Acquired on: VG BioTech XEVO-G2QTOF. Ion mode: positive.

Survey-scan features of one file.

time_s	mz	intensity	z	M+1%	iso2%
44	382.930	2.0e3	-	-	-
44	384.927	1.5e3	-	-	-
44	223.990	1.4e4	-	-	-
44	182.963	6.8e3	-	-	-
44	86.993	3.4e3	-	-	-
44	130.018	2.8e3	1	6	-
44	156.015	2.2e3	-	-	-
44	200.974	1.7e4	-	-	-
44	111.010	7.3e3	-	-	-
44	640.889	1.4e3	-	-	-
44	383.930	1.4e3	-	-	-
44	112.007	6.5e3	1	6	-
44	202.972	5.3e3	-	-	-
44	105.004	2.2e3	-	-	-
44	268.949	2.1e3	-	-	-
44	128.020	1.6e4	-	-	-
44	151.036	1.1e4	-	-	-
44	201.975	4.9e3	-	-	-
44	132.999	4.8e3	-	-	-
44	125.987	1.8e3	-	-	-
44	153.034	1.8e3	-	-	-
44	225.988	4.4e3	-	-	-
44	183.964	2.0e3	-	-	-
44	218.985	1.6e3	-	-	-
45	110.009	4.3e4	-	-	-
45	224.991	4.8e3	-	-	-
45	114.988	4.2e3	-	-	-
45	152.037	2.3e3	-	-	-
45	184.961	2.3e3	1	17	-
45	198.941	2.2e3	1	20	-
45	129.021	3.1e3	-	-	-
46	112.088	2.8e3	-	-	-
46	131.129	1.6e3	-	-	-
47	320.868	8.6e3	1	14	35
47	488.792	1.9e3	1	11	39
49	294.845	1.5e3	-	-	-
49	526.759	2.5e3	-	-	-
49	880.578	1.6e3	-	-	-
49	274.874	2.6e3	-	-	-
49	442.796	2.2e3	-	-	-
49	710.656	2.0e3	-	-	-
49	290.848	4.5e4	1	4	31
49	458.771	1.4e4	-	-	-
49	208.885	8.6e3	-	-	-
49	794.620	1.5e3	-	-	-
49	1046.500	1.4e3	-	-	-
49	206.887	3.6e4	-	-	-
49	122.925	2.6e4	1	1	14
49	542.733	1.6e4	1	8	51
49	964.538	1.6e3	-	-	-
49	1048.504	1.4e3	-	-	-
49	460.769	6.0e3	1	6	20
49	626.695	2.7e3	1	9	57
49	374.810	2.5e3	-	-	-
49	546.730	1.9e3	-	-	-
49	878.578	1.7e3	1	38	-
50	962.541	1.4e3	-	-	-
50	376.897	4.1e3	-	-	-
50	628.782	3.6e3	1	10	44
50	460.858	2.7e3	-	-	-
50	558.841	1.5e3	-	-	-
50	642.794	1.4e3	-	-	-
50	292.935	9.0e3	1	6	19
50	214.048	2.6e3	1	12	11
50	181.963	2.0e3	-	-	-
50	558.835	1.5e3	-	-	-
50	208.973	2.8e4	1	5	17
50	390.912	3.7e3	-	-	-
50	306.951	2.9e3	1	9	-
50	476.960	2.0e3	-	-	-
51	222.989	2.4e4	1	7	15
51	392.998	1.4e4	1	13	21
51	378.983	1.0e4	1	13	22
51	219.027	2.5e3	-	-	-
51	563.003	2.1e3	-	-	-
51	407.014	4.6e3	1	12	17
51	577.023	2.4e3	-	-	-
51	176.092	9.1e3	1	10	-
51	104.108	2.1e4	-	-	-
51	381.080	1.4e4	1	11	-
51	296.067	2.3e3	-	-	-
51	158.082	1.7e3	-	-	-
51	185.033	1.9e4	1	6	6
51	167.022	3.5e3	-	-	-
51	171.017	2.8e3	-	-	-
51	222.030	1.8e3	-	-	-
51	212.851	1.6e3	-	-	-
51	175.120	6.0e3	1	8	-
51	173.129	4.9e3	1	12	-
51	304.151	4.9e3	1	16	-
51	160.097	3.5e4	1	9	-
51	133.061	1.5e4	1	5	-
51	142.087	1.3e4	1	10	-
51	116.035	2.0e3	-	-	-
51	125.060	1.8e3	1	9	-
52	293.146	2.6e3	-	-	-
52	101.072	2.6e3	1	7	-
52	286.140	1.9e3	-	-	-
52	130.050	1.7e5	1	7	1
52	147.077	1.1e5	1	6	1
